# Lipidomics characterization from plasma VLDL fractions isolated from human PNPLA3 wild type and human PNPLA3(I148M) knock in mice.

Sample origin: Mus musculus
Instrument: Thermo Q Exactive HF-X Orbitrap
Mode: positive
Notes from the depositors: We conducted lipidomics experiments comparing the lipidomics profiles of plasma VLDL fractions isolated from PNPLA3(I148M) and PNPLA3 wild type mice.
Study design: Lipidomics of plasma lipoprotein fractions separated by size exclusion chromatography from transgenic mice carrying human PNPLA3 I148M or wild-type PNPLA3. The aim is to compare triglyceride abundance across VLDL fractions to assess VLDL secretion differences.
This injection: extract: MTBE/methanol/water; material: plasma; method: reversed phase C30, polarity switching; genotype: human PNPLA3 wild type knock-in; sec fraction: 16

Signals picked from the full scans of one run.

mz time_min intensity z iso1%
346.333 15.98 2.7e5 - -
414.270 16.00 1.5e5 - -
726.610 16.00 1.3e5 - -
1072.943 16.00 1.3e5 - -
301.126 16.00 9.8e4 - -
747.524 16.01 1.4e5 - -
339.214 16.01 1.4e5 - -
790.589 16.03 1.1e5 - -
245.136 16.03 1.1e5 - -
488.504 16.04 1.3e5 - -
432.238 16.04 1.1e5 - -
246.243 16.04 1.0e5 - -
364.306 16.06 1.2e5 - -
475.463 16.07 1.4e5 - -
309.167 16.07 1.3e5 - -
541.451 16.07 1.3e5 - -
275.147 16.07 1.2e5 - -
219.086 16.07 1.1e5 - -
251.223 16.07 1.1e5 - -
281.234 16.07 1.1e5 - -
265.177 16.07 1.0e5 - -
476.307 16.07 1.0e5 - -
327.300 16.07 9.9e4 - -
689.644 16.08 1.2e5 - -
207.149 16.08 1.1e5 - -
645.499 16.08 1.0e5 - -
331.209 16.10 1.1e5 - -
407.335 16.10 1.1e5 - -
203.150 16.10 1.1e5 - -
271.176 16.13 1.4e5 - -
578.660 16.13 1.3e5 - -
302.234 16.14 9.8e4 - -
228.117 16.16 1.2e5 - -
343.246 16.16 1.2e5 - -
327.202 16.17 1.2e5 - -
353.230 16.17 1.0e5 - -
353.193 16.17 1.0e5 - -
208.555 16.19 1.3e5 - -
204.124 16.19 1.2e5 - -
754.618 16.19 1.1e5 - -
337.160 16.19 1.1e5 - -
901.282 16.20 2.7e5 - -
208.056 16.20 2.2e5 - -
899.284 16.20 2.2e5 - -
224.776 16.20 1.7e5 - -
208.306 16.20 1.6e5 - -
208.062 16.20 1.6e5 - -
550.539 16.20 1.5e5 - -
637.625 16.20 1.4e5 - -
294.228 16.20 1.4e5 - -
208.312 16.20 1.3e5 - -
246.120 16.20 1.2e5 - -
381.340 16.20 1.2e5 - -
302.305 16.20 1.1e5 - -
430.364 16.20 1.1e5 - -
296.207 16.20 1.0e5 - -
900.283 16.22 2.8e5 - -
535.503 16.22 2.1e5 - -
335.219 16.22 1.3e5 - -
349.235 16.22 1.1e5 - -
210.099 16.22 1.1e5 - -
210.180 16.23 2.0e5 - -
513.420 16.23 1.8e5 - -
295.224 16.23 1.4e5 - -
668.618 16.23 1.3e5 - -
335.255 16.23 9.9e4 - -
667.663 16.25 1.0e5 - -
601.472 16.26 1.3e5 - -
340.332 16.26 1.3e5 - -
665.600 16.26 1.2e5 - -
522.508 16.28 1.2e5 - -
1071.940 16.29 1.3e5 - -
293.209 16.29 9.8e4 - -
353.230 16.31 1.1e5 - -
275.147 16.31 1.1e5 - -
784.668 16.31 9.9e4 - -
413.324 16.31 9.8e4 - -
215.176 16.32 1.2e5 - -
814.633 16.34 1.1e5 - -
208.133 16.34 1.0e5 - -
225.161 16.34 9.9e4 - -
210.085 16.37 1.1e5 - -
218.108 16.38 1.3e5 - -
240.190 16.38 1.1e5 - -
327.202 16.38 1.0e5 - -
233.154 16.39 1.3e5 - -
430.364 16.39 1.2e5 - -
254.169 16.41 1.0e5 - -
712.610 16.42 2.1e5 - -
372.280 16.42 1.6e5 - -
723.514 16.42 1.4e5 - -
392.288 16.42 1.1e5 - -
321.204 16.42 1.0e5 - -
256.191 16.42 9.9e4 - -
717.563 16.44 1.8e5 - -
381.150 16.44 1.3e5 - -
287.183 16.44 1.2e5 - -
281.234 16.44 1.2e5 - -
578.571 16.44 1.2e5 - -
373.183 16.44 1.1e5 - -
249.146 16.44 1.1e5 - -
210.098 16.44 1.0e5 - -
432.238 16.46 1.1e5 - -
665.600 16.47 1.4e5 - -
799.670 16.47 1.1e5 - -
381.341 16.48 1.2e5 - -
228.117 16.48 1.1e5 - -
714.660 16.48 1.1e5 - -
267.144 16.48 1.0e5 - -
591.565 16.51 1.6e5 - -
222.135 16.51 1.6e5 - -
239.080 16.51 1.6e5 - -
593.512 16.51 1.4e5 - -
251.125 16.51 1.4e5 - -
263.187 16.51 1.2e5 - -
506.473 16.53 3.6e5 1 49
588.557 16.53 3.0e5 1 38
413.324 16.53 1.5e5 - -
307.188 16.53 1.2e5 - -
261.196 16.53 9.8e4 - -
452.358 16.54 1.6e5 - -
772.275 16.54 1.5e5 - -
251.223 16.54 1.3e5 - -
369.351 16.54 1.3e5 - -
246.243 16.54 1.2e5 - -
243.019 16.54 1.1e5 - -
204.124 16.54 1.1e5 - -
585.478 16.54 1.1e5 - -
390.298 16.54 1.1e5 - -
487.361 16.54 1.0e5 - -
339.052 16.56 1.5e5 - -
353.193 16.56 1.4e5 - -
578.571 16.56 1.0e5 - -
328.285 16.56 9.9e4 - -
229.191 16.57 1.0e5 - -
321.264 16.57 1.0e5 - -
203.150 16.59 1.3e5 - -
364.306 16.59 1.3e5 - -
214.050 16.60 1.9e5 - -
430.364 16.62 1.0e5 - -
648.572 16.66 3.5e5 1 48
610.520 16.66 1.6e5 - -
294.228 16.66 1.2e5 - -
356.910 16.68 1.2e5 - -
341.230 16.68 1.1e5 - -
277.069 16.69 1.7e5 - -
309.167 16.69 1.4e5 - -
207.149 16.69 1.3e5 - -
321.204 16.69 1.3e5 - -
265.177 16.69 1.0e5 - -
267.157 16.72 1.4e5 - -
209.165 16.72 1.1e5 - -
638.573 16.73 3.8e5 1 50
248.187 16.73 1.4e5 - -
299.219 16.73 1.1e5 - -
210.098 16.73 1.1e5 - -
505.510 16.75 4.5e5 1 38
1071.940 16.75 1.4e5 - -
333.240 16.75 1.4e5 - -
790.590 16.75 1.4e5 - -
341.157 16.75 1.3e5 - -
339.214 16.75 1.3e5 - -
987.895 16.75 1.1e5 - -
764.641 16.76 4.8e5 1 57
769.596 16.76 4.3e5 1 50
795.612 16.76 2.5e5 1 54
551.241 16.76 1.5e5 - -
381.341 16.76 1.4e5 - -
360.324 16.76 1.2e5 - -
390.298 16.76 1.2e5 - -
271.177 16.76 1.1e5 - -
760.580 16.76 1.1e5 - -
337.161 16.76 1.0e5 - -
790.652 16.78 2.7e5 - -
409.199 16.78 9.9e4 - -
429.319 16.79 1.4e5 - -
327.202 16.79 1.3e5 - -
503.494 16.79 1.3e5 - -
226.012 16.79 1.1e5 - -
409.372 16.79 1.1e5 - -
302.234 16.82 1.3e5 - -
307.188 16.84 1.2e5 - -
601.472 16.84 1.2e5 - -
281.160 16.84 1.1e5 - -
353.193 16.84 1.1e5 - -
246.243 16.84 1.0e5 - -
254.169 16.84 1.0e5 - -
577.568 16.85 2.6e5 - -
227.212 16.85 1.3e5 - -
240.153 16.87 1.3e5 - -
235.192 16.88 1.2e5 - -
272.186 16.90 1.2e5 - -
747.524 16.90 1.1e5 - -
249.146 16.90 1.0e5 - -
222.135 16.91 1.3e5 - -
293.197 16.91 1.1e5 - -
215.176 16.94 1.4e5 - -
665.599 16.94 1.3e5 - -
770.691 16.94 1.2e5 - -
667.663 16.94 1.1e5 - -
